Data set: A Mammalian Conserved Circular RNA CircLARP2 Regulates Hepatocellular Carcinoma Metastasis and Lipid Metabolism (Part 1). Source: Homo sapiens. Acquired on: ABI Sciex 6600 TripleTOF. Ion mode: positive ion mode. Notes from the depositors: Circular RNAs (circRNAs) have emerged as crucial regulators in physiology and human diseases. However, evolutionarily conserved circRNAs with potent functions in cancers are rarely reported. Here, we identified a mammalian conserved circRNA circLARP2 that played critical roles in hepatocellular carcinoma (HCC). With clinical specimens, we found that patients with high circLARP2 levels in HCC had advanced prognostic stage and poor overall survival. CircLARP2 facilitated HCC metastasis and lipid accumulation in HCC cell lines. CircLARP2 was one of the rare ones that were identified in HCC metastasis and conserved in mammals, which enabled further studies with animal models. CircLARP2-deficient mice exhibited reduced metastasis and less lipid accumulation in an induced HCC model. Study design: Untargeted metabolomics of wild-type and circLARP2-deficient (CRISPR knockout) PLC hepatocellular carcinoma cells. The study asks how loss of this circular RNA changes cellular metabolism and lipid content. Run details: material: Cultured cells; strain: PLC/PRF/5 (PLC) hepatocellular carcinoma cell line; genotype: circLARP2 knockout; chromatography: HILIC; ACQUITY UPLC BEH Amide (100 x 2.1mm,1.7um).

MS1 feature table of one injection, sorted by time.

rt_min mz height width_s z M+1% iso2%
9.27 489.948 2.1e3 3 - - -
9.28 249.052 3.4e3 24 1 23 -
9.28 232.166 5.5e3 2 - - -
9.28 427.102 4.5e3 14 - - -
9.28 157.078 2.7e3 17 - - -
9.29 186.076 6.6e3 13 - - -
9.29 192.029 2.3e3 4 - - -
9.29 118.086 2.2e3 17 - - -
9.31 116.069 3.4e3 45 - - -
9.31 258.106 2.7e3 2 - - -
9.32 356.152 2.8e3 7 - - -
9.32 218.185 8.5e3 39 - - -
9.32 371.656 2.1e3 2 - - -
9.33 437.908 2.3e3 2 - - -
9.33 349.239 2.6e3 2 - - -
9.33 249.049 2.3e3 4 - - -
9.34 205.084 2.5e3 17 - - -
9.35 438.238 2.4e3 7 - - -
9.35 264.048 2.3e3 9 - - -
9.35 258.915 2.1e3 3 - - -
9.35 296.113 2.7e3 18 1 16 -
9.35 348.068 2.3e3 8 - - -
9.35 405.006 2.1e3 20 - - -
9.37 111.054 2.3e3 24 - - -
9.37 192.034 2.1e3 3 - - -
9.37 171.148 2.9e3 33 - - -
9.39 203.150 3.4e3 6 - - -
9.39 258.108 2.8e3 18 - - -
9.39 246.183 2.2e3 3 - - -
9.40 242.643 2.2e3 5 - - -
9.40 158.091 2.6e3 18 - - -
9.41 389.117 3.2e3 1 - - -
9.41 447.577 3.1e3 1 - - -
9.41 437.906 2.8e3 4 - - -
9.41 110.070 1.8e4 67 - - -
9.41 349.242 2.8e3 30 1 22 -
9.42 368.140 3.6e3 12 - - -
9.42 222.027 2.4e3 9 - - -
9.43 232.168 6.1e3 8 - - -
9.43 149.022 3.6e3 5 - - -
